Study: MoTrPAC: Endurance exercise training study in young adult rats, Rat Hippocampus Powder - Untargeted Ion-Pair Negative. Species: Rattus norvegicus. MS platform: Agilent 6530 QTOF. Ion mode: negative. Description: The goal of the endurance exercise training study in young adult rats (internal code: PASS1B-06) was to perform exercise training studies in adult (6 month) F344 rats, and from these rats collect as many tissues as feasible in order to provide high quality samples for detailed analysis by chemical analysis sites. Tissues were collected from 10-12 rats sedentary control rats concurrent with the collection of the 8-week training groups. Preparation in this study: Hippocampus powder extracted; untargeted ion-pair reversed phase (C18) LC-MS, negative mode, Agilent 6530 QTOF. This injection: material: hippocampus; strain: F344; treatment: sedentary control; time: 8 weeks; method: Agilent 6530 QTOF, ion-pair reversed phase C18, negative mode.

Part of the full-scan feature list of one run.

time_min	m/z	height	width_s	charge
8.52	91.887	1.6e3	5	-
8.52	63.375	1.4e3	5	-
8.52	81.752	1.4e3	6	-
8.52	90.720	1.4e3	5	-
8.52	51.301	1.2e3	5	-
8.53	59.909	5.5e3	5	-
8.53	60.038	5.2e3	5	-
8.53	59.881	4.8e3	5	-
8.53	60.117	4.6e3	5	-
8.53	79.268	4.5e3	5	-
8.53	60.010	4.3e3	5	-
8.53	61.062	4.2e3	6	-
8.53	79.328	4.0e3	4	-
8.53	79.209	3.9e3	5	-
8.53	89.744	3.8e3	4	-
8.53	61.697	3.8e3	6	-
8.53	61.115	3.6e3	6	-
8.53	80.507	3.2e3	7	-
8.53	59.854	3.2e3	5	-
8.53	79.386	2.8e3	5	-
8.53	100.807	2.6e3	4	-
8.53	89.837	2.6e3	5	-
8.53	61.010	2.4e3	5	-
8.53	75.179	2.4e3	4	-
8.53	688.515	2.3e3	7	-
8.53	707.137	2.3e3	8	-
8.53	80.685	2.3e3	5	-
8.53	443.986	2.1e3	8	-
8.53	61.857	2.0e3	6	-
8.53	60.826	2.0e3	5	-
8.53	124.457	1.9e3	5	-
8.53	79.150	1.9e3	5	-
8.53	75.137	1.9e3	5	-
8.53	90.768	1.8e3	4	-
8.53	100.937	1.8e3	5	-
8.53	125.730	1.8e3	5	-
8.53	319.037	1.8e3	11	-
8.53	102.041	1.8e3	5	-
8.53	80.447	1.7e3	5	-
8.53	125.799	1.7e3	5	-
8.53	100.615	1.6e3	5	-
8.53	60.195	1.6e3	4	-
8.53	124.351	1.6e3	4	-
8.53	164.320	1.5e3	6	-
8.53	60.747	1.5e3	4	-
8.53	63.134	1.5e3	6	-
8.53	106.383	1.3e3	5	-
8.55	59.803	4.5e3	6	-
8.55	1059.155	4.3e3	8	2
8.55	60.066	3.7e3	4	-
8.55	80.565	3.3e3	6	-
8.55	78.960	3.0e3	9	-
8.55	100.743	3.0e3	5	-
8.55	102.173	2.9e3	6	-
8.55	61.221	2.9e3	6	-
8.55	61.538	2.7e3	7	-
8.55	80.625	2.6e3	5	-
8.55	89.651	2.5e3	6	-
8.55	100.679	2.3e3	6	-
8.55	361.075	2.0e3	9	-
8.55	74.275	1.9e3	4	-
8.55	61.273	1.8e3	5	-
8.55	125.516	1.8e3	7	-
8.55	60.789	1.8e3	4	-
8.55	60.865	1.7e3	4	-
8.55	89.697	1.6e3	7	-
8.55	1013.162	1.6e3	7	-
8.55	809.059	1.5e3	12	-
8.55	107.482	1.4e3	5	-
8.55	126.578	1.3e3	5	-
8.55	126.687	1.3e3	5	-
8.57	61.169	3.4e3	6	-
8.57	886.126	2.3e3	8	-
8.57	666.101	2.3e3	9	-
8.57	62.281	2.2e3	6	-
8.57	81.872	2.2e3	6	-
8.57	62.334	2.1e3	6	-
8.57	62.174	2.0e3	5	-
8.57	91.796	2.0e3	5	-
8.57	96.969	1.8e3	9	-
8.57	710.127	1.7e3	5	-
8.57	65.233	1.7e3	7	-
8.57	63.534	1.6e3	7	-
8.57	688.623	1.5e3	6	-
8.57	93.864	1.5e3	6	-
8.57	63.348	1.5e3	5	-
8.57	62.494	1.4e3	7	-
8.57	629.094	1.3e3	8	-
8.57	127.432	1.2e3	5	-
8.57	62.013	1.2e3	6	-
8.58	504.045	5.7e3	12	-
8.58	368.038	5.3e3	14	-
8.58	1070.150	4.7e3	9	2
8.58	63.455	4.4e3	8	-
8.58	1160.138	3.3e3	11	1
8.58	793.044	3.1e3	9	-
8.58	558.064	3.1e3	7	-
8.58	896.615	3.1e3	10	2
8.58	889.133	3.0e3	11	2
8.58	797.102	2.8e3	13	1
8.58	670.091	2.2e3	12	-
8.58	1057.183	2.1e3	12	-
8.58	466.013	1.9e3	12	-
8.58	63.617	1.8e3	7	-
8.58	749.039	1.8e3	11	-
8.58	52.927	1.7e3	5	-
8.58	67.032	1.7e3	9	-
8.58	52.854	1.6e3	7	-
8.58	1140.103	1.5e3	11	-
8.58	463.992	1.5e3	12	-
8.58	65.397	1.5e3	7	-
8.58	64.637	1.4e3	7	-
8.58	472.085	1.4e3	13	-
8.58	103.546	1.4e3	6	-
8.58	64.584	1.3e3	7	-
8.58	436.052	1.3e3	7	-
8.58	751.039	1.2e3	6	-
8.58	1054.197	1.2e3	10	-
8.60	1100.118	4.8e3	8	1
8.60	606.086	4.8e3	13	1
8.60	899.623	4.7e3	6	2
8.60	794.059	4.6e3	8	-
8.60	1081.139	4.4e3	6	2
8.60	1084.646	3.2e3	10	-
8.60	461.996	2.8e3	12	-
8.60	1097.103	2.6e3	11	-
8.60	576.074	2.1e3	11	-
8.60	942.112	2.1e3	6	1
8.60	1092.130	2.0e3	10	2
8.60	815.024	1.9e3	11	-
8.60	907.608	1.8e3	10	2
8.60	509.995	1.6e3	14	-
8.62	813.072	6.2e3	13	1
8.62	731.078	3.6e3	14	-
8.62	1106.128	3.2e3	8	1
8.62	1182.119	3.1e3	8	1
8.62	819.086	2.6e3	8	1
8.62	822.061	2.3e3	7	-
8.62	1118.083	1.7e3	13	1
8.62	926.332	1.3e3	12	-
8.62	499.991	1.2e3	10	-
8.63	513.037	5.6e3	11	1
8.63	526.028	5.3e3	10	1
8.63	532.044	5.1e3	11	1
8.63	546.064	4.6e3	6	-
8.63	1163.105	3.5e3	8	1
8.63	535.018	3.4e3	9	-
8.63	453.016	2.9e3	12	-
8.63	586.048	2.6e3	16	-
8.63	1185.092	2.2e3	8	-
8.63	529.003	2.2e3	10	-
8.63	507.020	2.1e3	13	-
8.63	879.040	2.0e3	8	-
8.63	835.057	1.9e3	11	1
8.63	505.048	1.3e3	11	-
8.63	550.991	1.3e3	11	-
8.63	915.112	1.3e3	5	-
8.65	1011.311	2.6e3	11	1
8.65	970.033	2.3e3	8	1
8.65	537.994	1.6e3	10	-
8.65	937.091	1.5e3	4	-
8.65	1191.105	1.4e3	5	-
8.65	964.015	1.3e3	8	-
8.65	920.032	1.3e3	11	-
8.66	885.056	3.8e3	9	1
8.66	690.034	1.4e3	8	1
8.66	116.928	1.3e3	6	-
8.68	611.004	1.4e3	13	-
8.68	986.000	1.3e3	9	-
8.70	614.047	2.3e3	13	-
8.70	600.989	1.9e3	18	-
8.70	130.944	1.8e3	27	-
8.71	463.011	1.7e3	19	-
8.71	617.020	1.2e3	20	-
8.73	705.062	1.2e3	6	-
8.76	306.077	3.4e3	7	1
8.76	853.218	3.2e3	5	1
8.76	528.138	3.0e3	6	-
8.76	875.200	2.3e3	6	1
8.76	683.079	1.5e3	9	-
8.76	897.186	1.3e3	11	1
8.80	685.966	1.4e3	18	-
8.81	507.973	1.3e3	13	-
8.83	381.009	1.6e3	20	-
8.83	422.997	1.4e3	11	-
8.88	217.003	1.2e3	22	-
8.91	465.988	1.2e3	4	-
8.93	387.026	1.3e3	11	-
8.96	675.110	3.5e3	4	-
8.98	328.046	5.5e3	5	-
8.98	528.139	4.2e3	4	-
8.98	682.181	1.7e3	4	-
8.98	853.218	1.4e3	4	-
9.00	962.181	5.5e3	4	-
9.00	1002.171	4.6e3	4	1
9.00	671.077	3.4e3	4	-
9.00	677.090	3.3e3	4	-
9.00	984.162	2.8e3	3	-
9.00	59.015	1.7e3	15	-
9.00	734.066	1.7e3	5	-
9.00	802.312	1.6e3	10	-
9.00	637.126	1.2e3	10	-
9.01	844.360	3.4e3	11	1
9.01	974.203	2.1e3	12	-
9.01	1118.308	1.6e3	4	1
9.01	739.025	1.4e3	10	-
9.01	939.707	1.4e3	8	-
9.01	871.173	1.3e3	7	1
9.05	1090.756	2.1e3	7	2
9.05	607.098	2.0e3	8	-
9.05	482.102	2.0e3	9	-
9.05	63.968	1.3e3	4	-
9.06	948.173	2.1e3	11	1
9.06	917.221	2.1e3	4	2
9.06	928.212	1.8e3	7	1
9.08	667.064	4.8e3	9	1
9.08	636.128	3.7e3	10	-
9.08	275.090	1.6e3	7	-
9.08	672.074	1.3e3	10	-
9.10	261.073	2.9e3	7	-
9.10	661.128	2.1e3	5	-
9.10	731.103	2.1e3	11	-
9.10	1166.273	2.0e3	5	1
9.10	651.097	1.9e3	12	-
9.10	733.052	1.6e3	13	-
9.10	939.206	1.6e3	9	-
9.10	961.202	1.4e3	5	-
9.11	773.198	3.7e3	5	1
9.11	1007.238	3.4e3	6	1
9.11	395.088	3.3e3	6	-
9.11	247.057	2.7e3	6	-
9.11	881.190	1.9e3	7	1
9.11	303.120	1.8e3	5	-
9.11	1029.222	1.7e3	4	-
9.11	753.086	1.5e3	6	-
9.11	1101.743	1.4e3	11	-
9.11	895.207	1.4e3	7	-
9.11	762.066	1.4e3	6	-
9.11	903.173	1.4e3	6	-
9.15	1119.235	4.5e3	6	1
9.16	1038.023	4.9e3	7	1
9.16	507.084	3.0e3	6	1
9.16	1141.217	2.0e3	5	1
9.18	117.020	4.3e3	8	-
9.18	1148.217	1.9e3	6	1
9.18	391.019	1.8e3	6	-
9.20	279.010	3.4e3	6	-
9.20	397.036	2.9e3	6	-
9.20	1192.189	1.6e3	5	-
9.20	272.993	1.3e3	6	-
9.20	320.062	1.2e3	7	-
9.21	564.067	1.8e3	7	-
9.21	257.028	1.3e3	6	-
9.21	342.005	1.3e3	6	-
9.23	557.092	2.7e3	6	-
9.23	304.062	2.6e3	4	-
9.23	1077.177	1.9e3	4	1
9.23	1033.217	1.7e3	5	-
9.25	236.023	3.3e3	6	-
9.25	768.126	2.9e3	6	-
9.25	1055.198	2.6e3	5	1
9.25	888.125	1.7e3	5	-
9.25	421.065	1.6e3	5	-
9.25	350.037	1.4e3	5	-
9.25	790.109	1.3e3	6	-
9.25	579.073	1.3e3	5	-
9.26	866.143	2.9e3	7	1
9.26	718.146	1.5e3	4	1
9.26	860.126	1.2e3	5	-
9.28	824.178	3.9e3	6	1
9.28	868.140	3.6e3	4	1
9.28	953.120	1.7e3	4	-
9.28	931.133	1.5e3	5	-
9.28	415.114	1.3e3	7	-
9.30	61.989	5.2e3	7	-
9.30	720.100	5.0e3	4	-
9.30	404.150	4.4e3	6	-
9.30	783.096	3.3e3	4	-
9.30	717.125	3.1e3	5	-
9.30	982.186	2.3e3	5	1
9.30	714.086	2.1e3	4	1
9.30	805.079	1.8e3	4	1
9.30	428.059	1.2e3	8	-
9.30	124.984	1.2e3	8	-
9.31	711.030	4.4e3	3	-
9.31	837.088	3.9e3	4	1
9.31	815.106	3.1e3	4	1
9.31	322.045	3.1e3	5	-
9.31	648.035	2.0e3	3	-
9.31	973.117	2.0e3	4	-
9.31	859.070	1.8e3	4	1
9.31	683.167	1.7e3	7	-
9.33	672.008	5.6e3	4	1
9.33	798.064	2.4e3	5	1
9.33	642.022	1.5e3	4	-
9.33	951.130	1.5e3	6	1
9.33	603.007	1.3e3	5	-
9.35	1197.046	2.4e3	7	1
9.35	1191.037	1.4e3	7	-
9.36	1175.065	5.9e3	6	1
9.36	133.015	4.3e3	5	-
9.36	1054.020	2.5e3	4	-
9.36	912.110	2.1e3	7	1
9.38	981.086	4.3e3	7	-
9.38	787.113	3.5e3	3	-
9.38	664.974	2.6e3	5	-
9.38	823.081	1.7e3	5	-
9.38	1003.070	1.6e3	3	1
9.38	800.028	1.5e3	7	-
9.38	817.069	1.3e3	4	-
9.38	810.171	1.2e3	3	-
9.40	778.045	2.8e3	6	1
9.40	1177.200	2.0e3	8	1
9.40	1010.077	1.3e3	7	-
9.41	643.117	4.5e3	7	1
9.41	676.092	1.8e3	13	-
9.41	975.116	1.7e3	10	-
9.41	841.057	1.6e3	10	-
9.41	602.045	1.4e3	10	-
9.43	819.072	4.5e3	8	1
9.43	580.057	3.0e3	9	-
9.43	1016.099	2.1e3	9	1
9.45	994.118	3.6e3	7	1
9.45	732.067	2.6e3	6	1
9.45	954.135	2.3e3	7	-
9.45	976.119	1.7e3	6	-
9.45	1038.083	1.6e3	9	1
9.45	764.086	1.5e3	6	-
9.45	325.072	1.5e3	5	-
9.45	522.107	1.5e3	11	-
9.45	88.041	1.4e3	15	-
9.46	931.161	3.0e3	5	-
9.46	742.116	2.5e3	7	-
9.46	953.135	2.3e3	9	-
9.46	1044.100	1.8e3	7	-
9.46	847.066	1.4e3	5	-
9.46	546.107	1.3e3	11	-
9.46	755.110	1.2e3	6	-
9.48	477.147	2.0e3	6	1
9.50	499.129	5.1e3	5	-
9.50	521.105	4.5e3	12	-
9.50	387.044	3.8e3	9	1
9.50	1095.044	3.7e3	13	1
9.50	543.087	2.5e3	7	1
9.50	284.089	1.6e3	6	-
9.50	734.105	1.3e3	5	-
9.51	415.035	3.6e3	9	1
9.51	782.139	3.1e3	10	1
9.51	130.051	3.0e3	13	-
9.51	718.142	2.7e3	4	1
9.51	505.061	2.2e3	6	-
9.51	740.118	2.1e3	5	1
9.51	937.148	2.1e3	6	1
9.51	759.113	1.7e3	8	1
9.51	915.168	1.6e3	4	-
9.51	1020.089	1.5e3	7	-
9.51	688.055	1.3e3	17	-
9.51	645.095	1.3e3	5	-
9.51	929.050	1.3e3	5	-
9.53	984.142	6.0e3	5	1
9.53	1000.110	4.0e3	6	-
9.53	591.084	3.9e3	9	1
9.53	1028.106	3.9e3	5	-
9.53	1004.117	3.8e3	5	1
9.53	612.065	2.9e3	8	1
9.53	752.133	2.1e3	7	1
9.53	481.050	1.9e3	6	-
9.53	907.072	1.6e3	5	-
9.53	710.042	1.5e3	8	-
9.53	599.976	1.3e3	6	-
9.53	998.099	1.3e3	8	1
9.53	409.022	1.3e3	12	-
9.53	435.118	1.3e3	10	-
9.55	1177.156	1.9e3	5	1
9.55	507.142	1.8e3	7	-
9.55	708.104	1.8e3	7	1
9.55	385.087	1.4e3	8	-
9.55	196.022	1.3e3	7	-
9.56	456.049	5.3e3	7	-
9.56	653.079	3.0e3	4	1
9.56	675.061	2.6e3	5	-
9.56	450.033	1.8e3	6	-
9.58	478.030	2.4e3	6	-
9.58	673.053	2.1e3	5	-
9.58	610.058	1.5e3	7	1
9.58	618.086	1.5e3	5	-
9.60	415.095	1.8e3	8	-
9.60	660.099	1.3e3	9	-
9.61	392.114	2.3e3	5	-
9.61	1147.148	1.4e3	6	-
9.61	974.105	1.4e3	6	-
9.61	200.056	1.4e3	4	-
9.63	755.094	5.0e3	5	1
9.63	777.076	4.3e3	5	1
9.63	497.102	2.1e3	7	-
9.63	659.113	1.5e3	6	-
9.63	884.143	1.2e3	8	-
9.63	750.002	1.2e3	6	-
9.65	665.023	3.9e3	6	-
9.65	1183.078	3.0e3	5	-
